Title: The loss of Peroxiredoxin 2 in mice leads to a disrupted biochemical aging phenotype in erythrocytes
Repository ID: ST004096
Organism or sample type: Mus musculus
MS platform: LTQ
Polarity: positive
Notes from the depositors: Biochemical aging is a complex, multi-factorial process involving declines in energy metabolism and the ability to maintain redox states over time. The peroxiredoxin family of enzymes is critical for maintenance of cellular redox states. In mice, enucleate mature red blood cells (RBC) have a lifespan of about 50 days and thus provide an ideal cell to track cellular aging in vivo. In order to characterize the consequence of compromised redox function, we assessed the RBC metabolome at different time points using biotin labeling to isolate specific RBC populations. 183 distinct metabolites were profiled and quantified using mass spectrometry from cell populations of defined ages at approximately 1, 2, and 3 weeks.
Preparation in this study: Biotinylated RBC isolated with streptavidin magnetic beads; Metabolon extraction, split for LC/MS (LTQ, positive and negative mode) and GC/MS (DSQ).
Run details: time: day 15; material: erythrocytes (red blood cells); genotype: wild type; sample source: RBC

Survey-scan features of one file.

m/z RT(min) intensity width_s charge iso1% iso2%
278.3 2.60 1.4e4 11 - - -
299.2 2.60 1.3e4 3 - - -
302.0 2.61 2.7e4 4 1 31 -
410.4 2.61 1.7e4 2 - - -
300.9 2.61 1.7e4 4 - - -
599.9 2.61 1.3e4 2 - - -
352.1 2.61 1.2e4 4 - - -
287.1 2.61 1.2e4 5 - - -
445.1 2.61 8.2e3 4 - - -
458.2 2.62 4.7e4 3 1 34 -
406.4 2.62 2.2e4 2 - - -
513.8 2.62 1.3e4 2 - - -
329.2 2.62 1.1e4 7 - - -
402.4 2.62 7.9e3 3 - - -
384.2 2.62 3.8e4 4 - - -
614.8 2.62 3.8e4 2 - - -
574.9 2.62 3.5e4 2 - - -
319.0 2.62 3.0e4 2 1 18 -
216.1 2.62 2.7e4 4 - - -
609.0 2.62 2.7e4 2 1 50 -
455.7 2.62 1.9e4 2 - - -
412.9 2.62 1.9e4 6 - - -
412.3 2.62 1.7e4 5 - - -
616.2 2.62 1.6e4 3 - - -
409.3 2.62 1.5e4 4 - - -
285.1 2.62 1.5e4 6 - - -
596.8 2.62 1.4e4 1 - - -
407.4 2.62 1.1e4 4 - - -
400.3 2.62 1.1e4 3 - - -
381.7 2.62 9.7e3 2 - - -
611.0 2.62 8.8e3 3 - - -
578.0 2.62 8.2e3 3 - - -
390.1 2.63 7.2e4 3 - - -
622.9 2.63 6.2e4 2 1 36 19
605.9 2.63 5.3e4 1 1 62 -
316.0 2.63 4.4e4 3 1 16 -
574.4 2.63 3.6e4 3 - - -
383.6 2.63 3.5e4 2 - - -
223.1 2.63 3.4e4 8 - - -
600.9 2.63 3.3e4 2 1 25 17
243.1 2.63 2.6e4 3 - - -
431.2 2.63 2.5e4 2 1 31 -
453.7 2.63 2.4e4 2 1 41 -
573.7 2.63 2.3e4 3 - - -
433.1 2.63 2.3e4 2 - - -
423.1 2.63 2.1e4 2 1 30 -
452.9 2.63 2.1e4 3 - - -
595.2 2.63 1.8e4 2 - - -
774.2 2.63 1.6e4 2 - - -
233.2 2.63 1.4e4 14 - - -
620.9 2.63 1.4e4 2 - - -
230.1 2.63 1.4e4 7 - - -
568.9 2.63 1.3e4 2 - - -
593.0 2.63 1.3e4 2 - - -
286.1 2.63 1.2e4 9 - - -
604.8 2.63 1.2e4 3 - - -
592.1 2.63 1.2e4 2 - - -
438.4 2.63 1.1e4 2 1 37 -
594.0 2.63 9.6e3 2 - - -
420.1 2.63 9.3e3 3 - - -
603.5 2.63 8.3e3 3 - - -
245.0 2.64 5.4e4 3 - - -
206.2 2.64 4.7e4 3 - - -
183.2 2.64 3.0e4 8 - - -
244.1 2.64 2.8e4 3 - - -
422.1 2.64 2.6e4 2 - - -
315.2 2.64 1.4e4 4 - - -
281.1 2.64 1.3e4 4 - - -
424.3 2.64 1.2e4 4 - - -
389.2 2.64 1.2e4 3 - - -
408.4 2.64 1.0e4 2 - - -
306.2 2.64 1.0e4 3 - - -
590.1 2.64 8.7e3 2 - - -
411.7 2.65 3.7e4 5 - - -
134.2 2.65 1.4e4 6 - - -
140.2 2.65 1.0e4 3 - - -
441.9 2.65 8.5e3 6 - - -
254.0 2.65 8.0e3 3 - - -
162.1 2.66 1.7e4 6 - - -
220.0 2.66 1.3e4 6 - - -
354.2 2.66 9.3e3 6 - - -
279.0 2.66 3.7e4 30 1 26 -
268.1 2.66 2.1e4 3 - - -
160.1 2.66 1.7e4 5 - - -
193.2 2.66 1.3e4 6 - - -
295.1 2.66 9.8e3 7 - - -
284.2 2.66 8.3e3 5 - - -
210.0 2.67 2.4e4 5 - - -
313.0 2.67 1.5e4 13 - - -
167.0 2.69 3.7e4 6 - - -
158.2 2.69 1.5e4 6 - - -
357.4 2.69 2.8e4 2 - - -
363.2 2.69 2.2e4 2 - - -
258.1 2.69 2.0e4 2 - - -
713.4 2.69 1.1e4 2 - - -
341.2 2.69 9.2e3 2 - - -
155.1 2.70 1.8e4 6 - - -
121.2 2.71 3.0e4 5 - - -
372.2 2.71 2.6e4 2 1 18 -
487.0 2.71 8.3e3 2 - - -
